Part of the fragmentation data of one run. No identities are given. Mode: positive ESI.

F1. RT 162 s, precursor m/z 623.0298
125.988 5%
204.974 5%
245.934 5%
269.937 5%
287.944 6%
289.938 5%
290.923 5%
291.928 4%
309.956 4%
329.953 4%
331.952 13%
333.946 5%
351.962 8%
352.944 4%
353.953 4%
373.964 4%
391.978 4%
393.969 24%
395.966 5%
413.978 14%
415.972 14%
455.988 21%
457.987 6%
475.990 22%
476.989 4%
477.990 49%
478.978 6%
540.007 100%
541.010 13%
558.017 38%
559.025 4%
602.028 3%
623.031 94%

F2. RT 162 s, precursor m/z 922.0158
186.128 3%
301.072 86%
302.061 10%
302.080 11%
303.058 3%
319.080 5%
467.151 3%
568.036 5%
622.036 3%
653.197 3%
790.003 4%
922.015 100%

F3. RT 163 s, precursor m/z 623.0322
248.982 4%
269.936 6%
287.948 4%
289.943 7%
291.938 5%
311.946 4%
331.955 11%
333.949 4%
351.960 7%
353.963 4%
373.968 5%
393.970 20%
395.964 6%
413.976 14%
415.975 13%
416.961 5%
455.989 17%
457.985 6%
475.995 21%
477.988 36%
478.988 5%
540.007 95%
541.006 9%
558.020 33%
623.035 100%

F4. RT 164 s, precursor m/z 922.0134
259.942 3%
301.068 30%
503.985 3%
742.870 4%
789.932 3%
857.958 4%
922.021 100%

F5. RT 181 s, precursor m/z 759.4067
140.060 5%
167.049 3%
172.035 3%
199.181 13%
201.122 3%
227.164 7%
245.093 23%
249.163 3%
265.103 9%
265.123 9%
268.092 3%
279.169 3%
284.173 4%
284.203 7%
285.158 3%
298.176 9%
300.169 3%
311.180 4%
344.166 4%
353.219 5%
359.004 3%
362.080 4%
362.173 100%
363.173 13%
364.167 11%
398.140 3%
398.246 4%
416.142 4%
478.255 6%
495.265 4%
544.140 5%
625.306 5%
642.267 4%
695.411 5%
696.387 3%
759.397 13%

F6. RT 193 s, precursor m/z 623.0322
204.971 5%
269.938 5%
287.948 6%
289.939 8%
290.925 4%
291.938 4%
292.924 4%
311.947 4%
331.952 10%
333.937 3%
351.958 8%
353.959 5%
393.972 26%
413.973 13%
415.969 13%
455.986 19%
457.986 8%
475.996 26%
477.989 40%
478.991 7%
540.005 100%
541.008 14%
558.017 36%
559.019 4%
602.026 4%
623.031 98%

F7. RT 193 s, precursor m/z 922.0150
413.208 5%
473.708 4%
508.041 3%
510.176 4%
510.248 23%
511.260 5%
567.633 3%
664.292 3%
677.989 4%
789.974 4%
855.150 3%
922.018 100%

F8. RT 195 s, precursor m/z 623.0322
125.988 4%
269.933 4%
274.932 4%
287.948 4%
289.940 5%
290.923 5%
291.938 4%
331.953 12%
351.958 6%
353.955 4%
373.964 6%
393.973 20%
395.967 5%
411.982 3%
413.976 12%
414.969 3%
415.970 18%
455.985 20%
457.982 6%
475.993 20%
477.988 34%
478.986 5%
540.006 97%
541.004 14%
558.013 34%
559.018 4%
623.033 100%

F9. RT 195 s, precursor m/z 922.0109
373.204 3%
413.196 5%
414.236 4%
510.250 17%
511.265 6%
658.267 5%
677.973 4%
922.014 100%

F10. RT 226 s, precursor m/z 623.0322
245.933 3%
269.937 4%
287.947 7%
289.941 10%
290.924 4%
329.957 4%
331.949 10%
333.950 4%
351.959 10%
352.944 5%
353.951 5%
373.961 5%
391.979 5%
393.968 21%
395.962 5%
413.972 12%
414.968 4%
415.973 16%
455.990 17%
457.987 8%
475.996 24%
477.989 36%
478.987 5%
540.006 100%
541.010 16%
558.015 31%
559.024 5%
623.033 89%

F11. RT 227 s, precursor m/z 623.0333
125.987 5%
204.972 4%
274.931 4%
287.945 4%
289.938 7%
290.922 5%
291.937 7%
329.958 5%
331.954 15%
333.950 4%
349.962 5%
351.960 8%
353.953 6%
371.962 4%
373.965 4%
393.969 17%
395.967 4%
411.983 3%
413.978 14%
415.971 11%
455.987 21%
457.985 6%
475.991 22%
477.990 37%
478.990 5%
539.885 5%
540.005 95%
541.004 12%
558.018 31%
559.015 5%
623.033 100%

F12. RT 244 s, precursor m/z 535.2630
126.015 7%
128.014 2%
133.097 2%
140.054 2%
148.001 24%
154.067 7%
166.064 4%
175.133 5%
193.089 13%
194.089 6%
199.141 2%
209.059 2%
211.148 3%
217.156 4%
227.138 4%
233.118 2%
337.260 3%
342.170 3%
353.243 2%
393.242 3%
408.234 3%
408.293 4%
410.253 39%
411.250 16%
412.248 6%
458.377 2%
460.252 2%
462.256 3%
484.209 2%
484.255 2%
500.191 3%
500.238 8%
518.235 8%
533.235 3%
533.299 2%
535.264 100%

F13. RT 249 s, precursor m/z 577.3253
119.080 5%
148.001 7%
169.981 8%
199.145 5%
316.872 5%
419.206 5%
422.915 5%
452.324 33%
453.319 18%
462.264 5%
531.312 5%
538.253 5%
556.245 7%
577.324 100%

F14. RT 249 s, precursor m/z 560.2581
258.873 5%
281.201 5%
422.343 5%
480.328 8%
481.357 5%
498.503 7%
552.735 5%
556.231 6%
558.241 13%
560.262 100%

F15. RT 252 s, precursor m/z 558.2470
147.996 8%
254.183 5%
337.118 6%
338.002 5%
536.239 6%
538.221 8%
558.244 100%

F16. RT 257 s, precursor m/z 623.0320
125.987 6%
204.969 4%
247.932 4%
269.942 4%
287.946 4%
289.937 7%
290.920 3%
291.939 5%
309.940 3%
331.953 12%
333.950 5%
351.962 10%
353.951 4%
371.971 4%
373.963 5%
391.975 5%
393.973 20%
395.964 5%
413.975 16%
415.971 14%
416.968 4%
455.986 18%
457.979 7%
475.992 24%
477.990 37%
478.992 6%
494.003 4%
540.005 96%
541.014 12%
558.019 37%
559.012 4%
602.031 4%
623.031 100%

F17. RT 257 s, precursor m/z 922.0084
158.947 5%
560.264 6%
801.953 5%
882.318 5%
922.012 100%

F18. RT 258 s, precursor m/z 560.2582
147.996 2%
159.114 2%
201.155 2%
208.060 2%
211.981 2%
242.007 2%
337.244 3%
524.250 4%
554.217 2%
557.235 3%
558.245 8%
560.261 100%

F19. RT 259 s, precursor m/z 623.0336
125.986 4%
287.947 8%
289.942 7%
290.930 4%
291.938 4%
292.929 4%
309.956 4%
329.957 5%
331.953 12%
333.948 5%
349.962 4%
351.955 8%
352.948 4%
353.954 4%
373.963 4%
391.978 5%
393.968 25%
395.962 6%
411.978 4%
413.972 15%
415.974 13%
416.953 4%
455.987 22%
457.979 5%
475.995 28%
477.987 44%
478.983 5%
540.006 100%
541.012 12%
558.018 36%
559.010 4%
623.031 96%

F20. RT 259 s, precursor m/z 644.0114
104.095 5%
337.222 5%
339.274 8%
344.135 7%
462.268 8%
554.248 100%
555.254 28%
556.240 8%
572.239 9%

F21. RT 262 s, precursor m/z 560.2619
109.098 2%
147.997 3%
169.988 5%
201.164 3%
211.987 2%
257.140 2%
321.105 2%
506.246 2%
521.264 3%
523.205 2%
523.255 3%
524.222 2%
554.242 2%
558.248 14%
560.263 100%

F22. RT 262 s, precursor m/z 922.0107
462.284 4%
554.249 5%
560.201 6%
560.264 7%
561.253 5%
677.950 5%
748.349 4%
790.003 4%
922.022 100%

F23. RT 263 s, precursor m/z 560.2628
123.117 2%
143.083 2%
147.988 3%
169.985 7%
186.982 3%
299.051 2%
299.277 2%
337.260 2%
425.944 2%
515.172 2%
524.241 2%
557.252 2%
558.241 5%
560.264 100%

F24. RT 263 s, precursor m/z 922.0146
129.101 5%
249.006 3%
335.122 4%
371.134 3%
542.229 3%
555.083 3%
560.279 6%
922.007 100%

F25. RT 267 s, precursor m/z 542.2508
99.037 3%
105.060 3%
117.064 4%
121.096 4%
145.093 4%
147.107 4%
148.000 9%
149.995 3%
161.121 3%
171.116 4%
172.077 3%
173.135 4%
175.147 5%
177.145 4%
190.136 5%
191.139 5%
201.158 5%
203.144 3%
221.109 3%
237.174 3%
239.142 3%
309.273 3%
312.195 3%
319.251 3%
384.996 3%
395.334 3%
423.319 5%
424.284 3%
486.250 4%
540.199 3%
540.240 4%
542.252 100%

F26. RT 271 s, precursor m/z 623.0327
287.946 4%
289.944 7%
329.957 4%
331.954 11%
351.959 8%
373.964 4%
391.976 5%
393.968 21%
413.975 13%
415.973 12%
455.987 18%
457.984 6%
475.995 22%
477.988 36%
478.987 5%
540.005 93%
541.009 11%
558.016 33%
559.022 4%
623.033 100%

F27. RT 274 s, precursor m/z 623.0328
269.937 4%
287.948 5%
289.942 7%
290.928 5%
331.951 10%
333.953 4%
351.960 7%
353.958 4%
391.976 4%
393.971 23%
413.976 14%
415.971 13%
455.987 20%
457.985 6%
475.992 20%
477.988 38%
478.985 4%
540.006 98%
541.009 12%
558.018 34%
559.024 4%
623.031 100%

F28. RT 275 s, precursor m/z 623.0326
125.988 4%
204.974 4%
247.932 3%
269.936 4%
287.948 4%
289.942 6%
290.925 4%
311.946 4%
329.958 4%
331.954 10%
351.959 8%
353.955 5%
373.966 4%
393.970 21%
395.958 4%
413.975 12%
415.972 12%
455.988 18%
457.980 6%
475.991 20%
477.987 34%
478.992 4%
540.005 100%
541.009 10%
558.017 30%
559.017 4%
623.030 88%

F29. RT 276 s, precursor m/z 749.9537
126.017 1%
175.145 1%
201.160 2%
208.061 2%
215.175 1%
321.256 1%
339.268 4%
340.271 1%
464.280 100%
465.284 29%
466.278 9%
467.286 2%
482.291 11%
483.294 3%
484.294 1%
500.301 2%

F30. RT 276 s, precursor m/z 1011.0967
464.281 98%
465.284 31%
466.279 9%
467.280 2%
482.167 1%
482.292 43%
483.213 1%
483.294 12%
484.291 3%
486.264 4%
500.302 17%
501.298 5%
502.294 1%
504.278 10%
505.287 3%
506.271 2%
522.284 100%
523.287 36%
524.288 10%
525.290 3%
981.590 2%
999.608 11%
1000.606 7%
1001.528 1%
1001.607 3%
1002.613 1%

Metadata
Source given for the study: animalia
Acquired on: maXis
Preparation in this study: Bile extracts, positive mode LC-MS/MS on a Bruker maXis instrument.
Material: bile
Method: positive mode LC-MS/MS, maXis
Study: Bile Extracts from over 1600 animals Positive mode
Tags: Bile Acids, Animals, Bile Salts
Repository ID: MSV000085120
